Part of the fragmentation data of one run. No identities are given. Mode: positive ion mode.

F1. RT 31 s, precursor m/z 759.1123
121.064	32
138.090	25
139.094	3
287.952	2
329.960	3
415.983	2
455.996	2
477.988	5
540.008	7
558.026	4
622.029	100
623.029	16
624.020	2

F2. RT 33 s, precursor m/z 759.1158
121.064	27
122.066	4
138.091	39
245.937	2
393.968	2
413.981	2
455.984	2
540.005	6
558.018	3
621.948	3
622.028	100
623.027	15

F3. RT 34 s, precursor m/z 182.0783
91.053	3
119.048	15
123.043	35
126.032	3
136.076	100
137.078	4
147.043	13
165.054	60
166.057	3
182.080	42

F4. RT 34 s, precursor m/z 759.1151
121.064	35
122.067	3
138.090	39
139.094	3
289.943	3
415.966	2
475.993	3
477.985	4
540.005	3
558.015	2
621.950	2
622.030	100
623.035	16
624.031	4

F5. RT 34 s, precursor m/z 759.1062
121.063	26
122.068	2
138.090	34
139.092	3
204.972	2
393.967	2
475.997	3
477.987	5
540.008	5
558.015	2
621.952	2
622.028	100
623.030	21
624.041	3

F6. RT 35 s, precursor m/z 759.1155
121.064	27
122.068	4
138.090	34
139.093	3
393.969	3
477.986	3
540.009	6
622.030	100
623.034	13

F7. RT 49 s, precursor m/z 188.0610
86.058	38
86.095	39
113.960	27
115.079	38
118.958	29
119.972	38
128.948	59
141.067	59
148.006	30
163.028	27
163.939	82
163.965	30
165.032	33
176.104	41
181.036	33
181.947	61
188.058	100

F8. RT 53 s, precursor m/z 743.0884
122.059	14
193.039	11
212.052	6
266.101	6
267.944	7
293.169	6
315.924	7
374.943	8
398.000	11
409.014	10
416.020	11
455.072	6
458.080	6
462.117	7
477.986	6
489.952	6
503.030	9
571.914	6
582.957	11
622.025	8
644.014	100
645.009	7

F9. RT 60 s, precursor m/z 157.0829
77.005	6
90.945	5
106.992	31
111.055	8
113.020	5
113.947	4
113.992	7
125.003	6
128.948	4
138.048	8
139.966	6
152.996	6
153.955	5
157.082	100

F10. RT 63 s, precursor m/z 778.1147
156.060	8
157.084	100
210.050	6
261.995	9
262.041	6
304.942	6
326.888	8
333.993	6
371.031	6
452.014	6
516.968	6
554.423	9
582.983	6
602.027	11
605.871	7
607.465	7
643.996	7
685.972	12
705.969	28
706.979	9
748.821	7
756.951	8

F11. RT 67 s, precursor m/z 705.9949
185.946	7
379.841	11
417.286	6
435.980	6
494.903	6
546.889	7
579.934	6
602.015	13
615.808	6
639.426	6
644.011	100
645.008	6
668.814	8
699.063	5
705.994	21

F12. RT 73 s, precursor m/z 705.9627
160.924	8
309.948	8
359.009	6
371.943	7
373.966	6
413.913	7
467.840	8
500.748	6
503.012	6
513.361	8
595.952	7
602.024	14
624.784	10
625.590	8
626.370	8
643.538	8
644.009	100
644.997	9
665.201	9
685.992	7
703.582	9
705.970	25

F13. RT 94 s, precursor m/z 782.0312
156.846	3
157.083	100
158.087	17
384.972	2
510.042	2
602.008	3
622.034	3
644.006	3
691.400	3
705.987	10

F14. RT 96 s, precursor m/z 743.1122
122.097	84
227.955	7
247.931	27
285.953	11
286.846	9
291.934	15
342.981	12
352.032	11
355.022	8
477.998	12
513.910	8
532.020	8
539.993	7
590.773	8
619.895	8
622.032	100
622.197	8
623.032	28
624.027	8
644.012	45
645.008	9
726.903	8

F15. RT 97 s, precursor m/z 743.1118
105.070	9
122.052	4
122.098	23
220.935	4
244.926	4
247.932	6
289.943	6
373.957	5
395.972	3
398.703	4
418.976	4
477.986	5
517.996	6
540.003	8
588.910	4
622.032	100
623.034	14
624.040	4
625.966	4
644.011	10
663.997	4
706.002	4

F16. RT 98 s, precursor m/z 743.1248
105.070	6
122.093	28
216.960	7
271.025	6
287.938	5
350.944	6
354.012	5
395.142	6
414.995	7
430.789	5
475.989	5
510.851	5
540.013	6
621.913	6
622.031	100
623.028	18
630.585	5
631.289	5
644.012	9
659.091	4
671.669	6
697.259	5

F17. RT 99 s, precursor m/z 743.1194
122.096	33
126.016	7
158.088	6
185.974	6
218.039	4
268.919	5
309.943	4
337.933	5
367.898	7
413.983	5
455.983	5
519.990	4
526.940	4
540.003	16
622.031	100
622.108	5
623.028	23
644.011	25
651.917	5
695.970	4
698.045	4
710.024	5

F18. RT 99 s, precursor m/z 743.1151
105.065	5
122.097	40
125.989	5
126.057	5
243.940	4
258.989	6
331.950	4
370.951	4
401.791	4
404.933	4
412.000	5
414.061	4
540.002	5
559.693	5
572.592	7
580.499	6
622.025	100
623.006	6
623.046	17
644.001	13
644.487	4
686.032	5

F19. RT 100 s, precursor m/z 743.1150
105.069	9
122.058	4
122.094	24
123.101	8
125.035	5
362.923	5
371.973	4
393.968	7
394.961	6
453.973	6
477.994	9
518.354	4
602.578	5
622.029	100
622.928	4
623.028	18
624.020	7
625.051	5
644.012	13
685.970	6
705.992	4
710.521	5

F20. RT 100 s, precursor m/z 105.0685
77.036	5
79.054	12
103.052	8
105.069	100

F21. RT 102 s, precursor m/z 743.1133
103.049	5
122.094	47
123.098	7
220.037	6
248.919	7
267.938	6
289.942	5
292.922	7
303.981	6
310.998	6
393.975	6
516.944	5
580.198	9
602.025	13
621.516	7
622.028	100
623.050	10
644.010	17
706.010	7
723.052	5
739.962	6
740.958	6

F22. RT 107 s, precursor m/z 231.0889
82.056	100
109.063	60
114.039	69
162.999	89
188.016	69
202.212	66
212.064	63
215.061	60
215.113	51
220.011	71
225.054	51

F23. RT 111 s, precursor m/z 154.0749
97.064	8
105.040	8
111.043	7
114.042	41
119.095	7
133.017	6
134.060	9
137.060	10
145.040	5
154.074	100

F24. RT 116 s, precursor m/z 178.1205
91.054	10
114.986	3
119.045	14
150.053	6
160.105	6
161.064	7
178.122	100

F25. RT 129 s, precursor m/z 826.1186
143.072	4
144.081	6
146.059	4
164.951	3
188.069	17
189.075	8
200.979	4
205.098	35
206.100	6
224.969	4
289.955	5
363.003	4
393.961	4
539.995	7
545.008	4
558.027	4
618.255	4
622.032	100
623.041	13
624.027	5
652.651	4
671.980	3

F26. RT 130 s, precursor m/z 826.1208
146.060	6
188.068	17
189.073	4
205.097	28
206.099	5
243.935	2
247.893	2
309.950	2
393.965	3
465.058	2
475.993	2
477.976	3
509.160	2
540.007	4
621.922	3
621.969	5
622.029	100
623.030	16
624.050	3
657.649	3
747.584	3
777.691	2

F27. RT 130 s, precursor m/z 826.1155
132.079	3
144.076	3
146.061	3
159.849	3
188.070	19
205.095	27
206.033	3
248.916	3
269.933	3
287.953	5
300.999	2
393.967	3
455.987	6
457.987	3
478.012	3
539.992	6
541.006	3
558.016	5
622.027	100
623.027	17
624.040	4
698.295	3

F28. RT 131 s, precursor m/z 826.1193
129.051	2
146.059	4
159.090	3
188.070	18
189.071	3
202.115	3
205.096	33
206.103	8
207.100	5
354.033	2
373.966	3
393.963	3
411.978	3
413.978	3
475.996	3
477.986	4
540.002	8
621.881	2
622.027	100
623.034	25
644.008	2
696.174	3

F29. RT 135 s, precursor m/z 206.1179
87.043	3
103.028	5
136.075	4
143.068	3
146.057	12
147.074	4
149.003	5
177.119	3
184.965	3
187.106	5
188.065	16
190.094	5
195.029	4
206.116	100

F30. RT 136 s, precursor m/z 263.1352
84.076	2
261.129	100
263.136	32

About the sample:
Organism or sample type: Homo sapiens
Acquired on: maXis impact HD
Run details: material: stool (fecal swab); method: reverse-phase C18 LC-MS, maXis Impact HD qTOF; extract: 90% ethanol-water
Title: American Gut Phase 1 - Metabolomics
